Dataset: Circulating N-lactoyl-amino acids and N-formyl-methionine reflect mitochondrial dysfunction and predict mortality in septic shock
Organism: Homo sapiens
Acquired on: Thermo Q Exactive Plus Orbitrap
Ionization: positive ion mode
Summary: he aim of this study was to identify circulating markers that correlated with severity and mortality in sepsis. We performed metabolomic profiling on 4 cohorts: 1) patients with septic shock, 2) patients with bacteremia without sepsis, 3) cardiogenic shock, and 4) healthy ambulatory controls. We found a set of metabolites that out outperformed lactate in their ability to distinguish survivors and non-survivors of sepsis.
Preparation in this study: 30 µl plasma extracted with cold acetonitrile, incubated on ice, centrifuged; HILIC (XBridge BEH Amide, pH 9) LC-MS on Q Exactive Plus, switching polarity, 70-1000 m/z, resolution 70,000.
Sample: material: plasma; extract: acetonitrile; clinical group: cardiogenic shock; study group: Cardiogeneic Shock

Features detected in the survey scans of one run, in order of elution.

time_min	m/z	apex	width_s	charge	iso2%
1.48	846.636	2.5e5	6	1	-
1.48	874.665	2.2e5	6	-	-
1.48	321.190	1.7e5	5	-	-
1.48	856.581	1.7e5	6	-	-
1.48	338.217	1.6e5	5	-	-
1.48	872.651	1.3e5	6	-	-
1.48	302.150	9.4e4	7	-	-
1.50	822.634	1.1e6	8	1	29
1.50	89.728	9.2e5	5	-	-
1.50	363.216	8.9e5	6	1	-
1.50	149.117	8.0e5	6	-	-
1.50	804.553	6.5e5	5	1	-
1.50	89.952	6.4e5	6	-	-
1.50	88.288	4.6e5	6	-	-
1.50	848.652	4.2e5	7	1	-
1.50	820.582	3.9e5	6	1	-
1.50	830.568	3.8e5	7	1	-
1.50	90.063	3.7e5	6	-	-
1.50	325.248	3.5e5	5	-	-
1.50	89.615	3.5e5	5	-	-
1.50	92.731	3.4e5	6	-	-
1.50	850.667	3.3e5	7	1	-
1.50	251.185	3.1e5	6	-	-
1.50	662.025	2.6e5	6	-	-
1.50	262.038	2.4e5	7	-	-
1.50	90.288	2.3e5	5	-	-
1.50	876.681	2.3e5	8	1	-
1.50	606.413	2.0e5	6	-	-
1.50	764.557	1.7e5	5	-	-
1.50	842.239	1.4e5	5	-	-
1.50	227.164	1.2e5	5	-	-
1.52	199.096	8.2e5	6	-	-
1.52	650.439	7.7e5	7	2	-
1.52	125.000	5.8e5	10	-	-
1.52	221.078	5.2e5	6	-	-
1.52	628.426	5.1e5	6	-	-
1.52	216.123	3.9e5	5	-	-
1.52	163.075	3.9e5	5	-	-
1.52	125.060	3.7e5	5	-	-
1.52	750.543	3.2e5	6	1	-
1.52	266.128	2.9e5	6	-	-
1.52	195.639	2.9e5	5	-	-
1.52	855.236	2.7e5	7	3	-
1.52	151.075	2.6e5	12	-	-
1.52	86.726	2.4e5	6	-	-
1.52	840.622	2.4e5	5	-	-
1.52	778.537	2.3e5	6	-	-
1.52	840.896	2.2e5	6	3	-
1.52	790.536	2.2e5	9	-	-
1.52	296.139	1.9e5	6	-	-
1.52	628.927	1.7e5	6	-	-
1.52	824.612	1.7e5	5	-	-
1.52	886.264	1.6e5	5	-	-
1.52	777.231	1.6e5	6	3	-
1.52	776.558	1.6e5	6	-	-
1.52	195.890	1.2e5	5	-	-
1.52	825.885	1.2e5	6	3	-
1.54	87.174	1.2e6	6	-	-
1.54	84.619	1.1e6	3	-	-
1.54	617.998	9.9e5	6	-	-
1.54	766.536	8.9e5	6	1	-
1.54	87.510	6.5e5	8	-	-
1.54	792.551	5.9e5	6	1	-
1.54	98.984	5.5e5	10	-	-
1.54	87.286	5.3e5	6	-	-
1.54	394.222	4.0e5	6	-	-
1.54	752.558	3.7e5	7	1	-
1.54	754.537	3.6e5	6	-	-
1.54	356.196	3.5e5	5	-	-
1.54	724.526	3.2e5	6	-	-
1.54	913.937	3.0e5	6	3	-
1.54	899.262	2.7e5	6	3	-
1.54	884.585	2.7e5	7	3	-
1.56	746.567	1.1e6	7	1	-
1.56	746.604	1.0e6	9	1	-
1.56	740.523	7.8e5	7	1	-
1.56	774.597	7.3e5	9	1	-
1.56	549.379	6.6e5	6	2	-
1.56	742.536	4.2e5	8	-	-
1.56	715.470	3.9e5	5	2	-
1.56	84.730	3.4e5	8	-	-
1.56	189.639	3.1e5	5	-	-
1.56	84.060	3.1e5	5	-	-
1.56	928.613	2.9e5	7	3	-
1.56	81.393	2.7e5	5	-	-
1.56	86.948	2.7e5	5	-	-
1.56	900.605	1.8e5	5	-	-
1.56	72.081	1.6e5	13	-	-
1.56	878.696	1.3e5	7	-	-
1.58	744.552	1.1e6	7	1	-
1.58	571.393	6.4e5	6	2	-
1.58	211.144	4.7e5	8	-	-
1.58	759.998	4.1e5	6	-	-
1.58	737.483	3.4e5	6	2	-
1.58	718.572	3.3e5	8	1	-
1.58	431.315	3.3e5	5	-	-
1.58	718.537	2.6e5	7	-	-
1.58	943.287	2.2e5	6	-	-
1.60	542.365	9.4e5	6	3	-
1.60	593.405	8.9e5	6	2	-
1.60	706.537	8.8e5	7	1	-
1.60	781.510	7.9e5	6	2	-
1.60	703.471	6.8e5	7	2	-
1.60	615.418	6.6e5	6	2	-
1.60	803.521	6.1e5	6	2	-
1.60	747.497	6.0e5	6	2	-
1.60	725.483	5.5e5	8	2	-
1.60	659.445	5.1e5	7	2	-
1.60	716.521	4.7e5	7	1	-
1.60	193.143	2.7e5	5	-	-
1.60	130.065	2.6e5	14	-	-
1.60	412.142	2.6e5	6	-	-
1.60	756.252	2.5e5	6	-	-
1.60	958.298	2.4e5	7	-	-
1.60	720.553	2.4e5	6	-	-
1.60	720.588	1.7e5	8	-	-
1.62	703.794	1.1e6	6	3	-
1.62	146.063	1.0e6	5	-	-
1.62	472.217	1.0e6	5	-	-
1.62	615.070	9.2e5	5	-	-
1.62	592.395	9.1e5	6	3	-
1.62	798.563	7.8e5	7	1	-
1.62	718.469	7.8e5	3	3	-
1.62	578.054	7.6e5	3	-	-
1.62	637.431	7.6e5	6	2	-
1.62	600.395	7.3e5	6	3	-
1.62	563.044	7.2e5	3	3	-
1.62	636.421	7.1e5	5	-	-
1.62	791.522	6.6e5	6	2	-
1.62	586.053	6.5e5	6	-	-
1.62	607.070	6.4e5	5	3	-
1.62	825.536	5.8e5	5	2	-
1.62	847.548	5.7e5	5	2	-
1.62	249.123	5.7e5	5	-	-
1.62	629.744	5.6e5	6	3	-
1.62	681.457	5.6e5	7	2	-
1.62	107.049	5.6e5	8	-	-
1.62	769.510	5.5e5	7	2	-
1.62	813.535	5.5e5	6	2	-
1.62	644.420	5.2e5	5	3	-
1.62	422.326	5.0e5	5	-	-
1.62	835.550	5.0e5	6	2	-
1.62	733.145	4.8e5	5	3	-
1.62	302.175	4.7e5	7	-	-
1.62	869.562	4.7e5	3	2	-
1.62	621.745	4.5e5	5	3	-
1.62	218.121	4.3e5	5	-	-
1.62	149.023	3.9e5	8	-	-
1.62	548.369	3.9e5	6	-	-
1.62	891.573	3.6e5	5	-	-
1.62	857.561	3.5e5	5	-	-
1.62	466.298	3.5e5	5	-	-
1.62	256.300	3.4e5	5	-	-
1.62	578.388	3.3e5	5	-	-
1.62	879.574	3.2e5	5	-	-
1.62	719.472	3.1e5	6	-	-
1.62	197.128	3.0e5	7	-	-
1.62	86.096	2.8e5	19	-	-
1.62	680.448	2.8e5	5	-	-
1.62	528.024	2.6e5	5	-	-
1.64	689.558	1.2e6	5	1	-
1.64	809.650	9.2e5	6	1	-
1.64	757.620	8.7e5	6	-	-
1.64	980.634	7.0e5	5	2	-
1.64	78.173	6.7e5	5	-	-
1.64	727.574	6.2e5	5	-	-
1.64	904.589	5.7e5	5	1	-
1.64	673.527	5.3e5	5	-	-
1.64	77.949	5.1e5	5	-	-
1.64	659.095	3.8e5	5	-	-
1.64	651.096	3.4e5	5	3	-
1.64	799.667	3.3e5	5	-	-
1.64	605.333	3.2e5	7	-	-
1.64	807.631	2.9e5	5	-	-
1.64	816.621	2.3e5	13	-	-
1.64	818.636	2.1e5	9	-	-
1.64	231.113	2.1e5	6	-	-
1.64	592.321	2.1e5	5	-	-
1.64	784.641	2.0e5	5	-	-
1.66	394.295	4.9e5	6	-	-
1.66	464.282	4.6e5	9	-	-
1.66	517.330	3.6e5	6	-	-
1.66	500.304	3.4e5	6	-	-
1.66	482.293	2.4e5	5	-	-
1.66	737.804	2.0e5	6	-	-
1.66	767.154	1.6e5	6	3	-
1.66	157.083	1.5e5	7	-	-
1.68	303.170	6.5e5	6	1	-
1.68	365.232	5.9e5	13	-	-
1.68	164.070	4.7e5	13	-	-
1.68	180.102	3.7e5	6	-	-
1.68	156.102	2.5e5	11	-	-
1.68	322.176	1.2e5	8	-	-
1.68	90.091	1.1e5	28	-	-
1.70	285.123	9.3e5	23	1	-
1.70	480.344	6.6e5	6	1	-
1.70	182.081	5.0e5	12	-	-
1.70	392.279	4.0e5	5	-	-
1.70	330.246	3.1e5	7	-	-
1.70	179.128	2.8e5	12	-	-
1.70	136.076	2.1e5	14	-	-
1.70	107.070	9.7e4	10	-	-
1.70	154.086	9.5e4	18	-	-
1.72	570.355	8.7e5	6	1	-
1.72	358.295	3.9e5	5	-	-
1.72	811.181	3.6e5	7	3	-
1.72	806.470	3.1e5	4	-	-
1.72	796.505	2.5e5	5	3	-
1.72	781.830	2.4e5	6	3	-
1.72	284.116	2.3e5	14	-	-
1.72	804.454	1.8e5	5	-	-
1.72	115.095	1.0e5	8	-	-
1.74	510.355	1.1e6	5	1	-
1.74	356.279	8.1e5	5	1	-
1.74	508.376	6.6e5	6	1	-
1.74	542.323	6.5e5	5	1	-
1.74	366.263	5.4e5	6	-	-
1.74	554.392	4.2e5	6	-	-
1.74	302.214	3.4e5	5	-	-
1.74	825.856	3.4e5	6	3	-
1.74	528.309	2.7e5	6	-	-
1.74	870.217	2.3e5	7	-	-
1.74	827.198	2.2e5	5	-	-
1.74	855.207	2.0e5	8	3	-
1.74	885.227	2.0e5	6	-	-
1.74	840.532	1.9e5	7	3	-
1.74	391.284	1.4e5	51	-	-
1.74	899.566	1.4e5	7	-	-
1.74	184.060	1.1e5	12	-	-
1.74	813.193	1.0e5	5	-	-
1.74	657.423	1.0e5	6	-	-
1.74	315.134	9.7e4	40	-	-
1.74	876.682	8.5e4	11	-	-
1.76	518.322	8.7e5	7	1	-
1.76	104.107	2.9e5	7	-	-
1.76	442.352	2.1e5	5	-	-
1.76	508.340	1.9e5	6	-	-
1.76	679.185	1.1e5	5	-	-
1.76	116.107	9.4e4	88	-	-
1.78	482.324	8.1e5	7	1	-
1.78	416.315	3.3e5	6	-	-
1.78	668.177	1.1e5	10	-	-
1.78	689.940	9.2e4	11	-	-
1.80	480.308	8.1e5	7	1	-
1.80	139.086	7.4e5	24	-	-
1.80	482.360	7.0e5	6	1	-
1.80	195.113	3.7e5	11	-	-
1.80	132.102	2.8e5	12	-	-
1.80	330.263	2.7e5	7	-	-
1.80	884.893	1.9e5	7	1	-
1.80	874.784	1.6e5	34	-	-
1.80	366.235	1.6e5	12	-	-
1.80	101.072	1.5e5	4	-	-
1.80	899.903	1.5e5	7	-	-
1.80	138.074	1.3e5	19	-	-
1.80	144.982	1.2e5	26	-	-
1.80	690.191	1.1e5	5	-	-
1.80	886.236	1.0e5	5	3	-
1.80	712.204	9.3e4	6	-	-
1.80	872.768	8.6e4	17	-	-
1.80	136.062	7.6e4	19	-	-
1.80	815.689	7.2e4	8	-	-
1.82	424.341	1.1e6	6	-	-
1.82	478.292	1.0e6	6	1	-
1.82	265.111	7.4e5	11	1	-
1.82	287.139	3.1e5	32	-	-
1.82	676.546	2.4e5	7	-	-
1.82	214.143	1.9e5	13	-	-
1.82	141.102	1.9e5	11	-	-
1.82	111.055	1.8e5	13	-	-
1.82	592.320	1.7e5	6	-	-
1.82	72.081	1.6e5	75	-	-
1.82	238.165	1.5e5	8	-	-
1.82	128.107	1.3e5	12	-	-
1.82	192.105	1.3e5	12	-	-
1.82	627.533	1.3e5	5	-	-
1.82	102.055	1.2e5	8	-	-
1.82	158.117	1.2e5	13	-	-
1.82	414.321	1.1e5	5	-	-
1.82	690.562	1.1e5	5	-	-
1.82	305.186	1.0e5	17	-	-
1.82	282.160	9.3e4	12	-	-
1.82	112.050	8.6e4	13	-	-
1.82	224.037	8.6e4	14	-	-
1.82	279.159	7.8e4	8	-	-
1.82	733.144	6.6e4	5	3	-
1.84	144.102	6.2e5	10	-	-
1.84	398.326	4.6e5	7	1	-
1.84	468.308	4.5e5	8	1	-
1.84	454.292	4.0e5	6	-	-
1.84	180.102	2.7e5	23	-	-
1.84	218.092	2.6e5	14	-	-
1.84	517.330	2.0e5	16	-	-
1.84	422.326	1.2e5	6	-	-
1.84	146.060	1.1e5	14	-	-
1.84	712.455	1.1e5	6	-	-
1.84	145.076	1.0e5	11	-	-
1.84	588.289	9.4e4	25	-	-
1.84	172.097	7.2e4	10	-	-
1.86	225.999	1.1e6	16	1	9
1.86	199.144	3.8e5	7	-	-
1.86	396.310	2.1e5	7	-	-
1.86	468.159	1.8e5	17	-	-
1.86	169.097	1.5e5	11	-	-
1.86	187.144	1.1e5	10	-	-
1.86	361.183	1.1e5	14	-	-
1.86	383.373	1.1e5	17	-	-
1.86	202.064	1.0e5	10	-	-
1.86	141.066	1.0e5	11	-	-
1.86	256.075	9.6e4	11	-	-
1.86	97.040	9.2e4	87	-	-
1.86	647.354	8.9e4	16	-	-
1.86	339.201	8.9e4	16	-	-
1.86	138.091	8.5e4	11	-	-
1.86	394.131	7.5e4	11	-	-
1.88	183.113	1.6e5	12	-	-
1.88	149.071	1.5e5	11	-	-
1.88	192.159	9.8e4	18	-	-
1.88	161.071	8.6e4	8	-	-
1.88	188.092	8.6e4	8	-	-
1.88	370.243	7.1e4	17	-	-
1.90	115.050	3.0e5	11	-	-
1.90	135.092	8.6e4	13	-	-
1.92	181.072	1.2e6	12	1	-
1.92	190.089	7.7e5	12	-	-
1.92	178.089	2.4e5	11	-	-
1.94	207.058	8.0e5	14	1	-
1.94	297.138	1.9e5	13	-	-
1.94	84.044	1.7e5	92	-	-
1.96	72.488	2.7e5	5	-	-
1.96	132.044	2.6e5	11	-	-
1.96	157.076	1.2e5	12	-	-
1.96	212.149	7.8e4	7	-	-
1.96	127.086	6.7e4	16	-	-
1.98	239.149	1.1e6	12	1	-
1.98	283.175	6.8e5	12	-	-
1.98	327.201	4.2e5	13	1	-
1.98	256.175	3.7e5	12	-	-
1.98	158.060	2.7e5	12	-	-
1.98	124.076	2.6e5	20	-	-
1.98	226.180	2.5e5	18	-	-
1.98	371.227	2.5e5	12	-	-
1.98	72.040	1.9e5	6	-	-
1.98	349.139	1.2e5	24	-	-
1.98	181.097	1.0e5	11	-	-
1.98	173.071	9.3e4	19	-	-
1.98	298.096	9.0e4	12	-	-
1.98	900.799	8.2e4	19	-	-
1.98	225.069	8.1e4	10	-	-
1.98	725.556	7.8e4	14	-	-
1.98	605.236	6.5e4	14	-	-
2.00	142.086	2.1e5	16	-	-
2.00	567.367	1.6e5	18	-	-
2.00	185.118	1.6e5	8	-	-
2.00	453.209	1.5e5	14	-	-
2.00	76.076	1.5e5	13	-	-
2.00	133.086	1.1e5	16	-	-
2.00	455.248	1.1e5	14	-	-
2.00	393.209	1.0e5	16	-	-
2.00	875.787	1.0e5	30	-	-
2.00	522.223	9.0e4	28	-	-
2.00	143.081	8.7e4	24	-	-
2.00	669.308	8.1e4	20	-	-
2.00	499.275	8.1e4	13	-	-
2.00	87.055	7.4e4	83	-	-
2.00	599.248	6.1e4	13	-	-
2.02	428.249	8.3e5	16	1	-
2.02	72.488	3.3e5	6	-	-
2.02	347.208	3.2e5	20	-	-
2.02	356.222	2.4e5	22	-	-
2.02	629.313	2.0e5	20	1	-
2.02	257.039	2.0e5	18	-	-
2.02	415.253	1.9e5	14	-	-
2.02	497.235	1.9e5	16	-	-
2.02	437.235	1.5e5	14	-	-
2.02	611.392	1.3e5	20	-	-
2.02	409.183	9.5e4	8	-	-
2.02	217.105	6.7e4	8	-	-
2.04	125.107	1.0e6	12	1	-
2.04	369.221	4.6e5	20	2	-
2.04	590.304	4.2e5	14	-	-
2.04	345.283	2.4e5	24	-	-
2.04	541.261	2.4e5	16	1	-
2.04	302.214	2.4e5	24	-	-
2.04	244.190	2.3e5	19	-	-
2.04	481.262	2.1e5	14	-	-
2.04	333.708	2.0e5	18	-	-
2.04	77.380	1.9e5	11	-	-
2.04	251.031	1.8e5	20	-	-
2.04	380.753	1.8e5	20	-	-
2.04	611.283	1.7e5	10	-	-
2.04	411.222	1.7e5	14	-	-
2.04	876.798	1.1e5	34	-	-
2.04	340.711	1.0e5	18	-	-
2.04	284.178	9.8e4	11	-	-
2.04	172.071	9.4e4	87	-	-
2.04	713.334	8.8e4	19	-	-
2.04	72.152	6.8e4	11	-	-
2.04	266.172	6.2e4	7	-	-
2.06	151.096	7.7e5	11	-	-
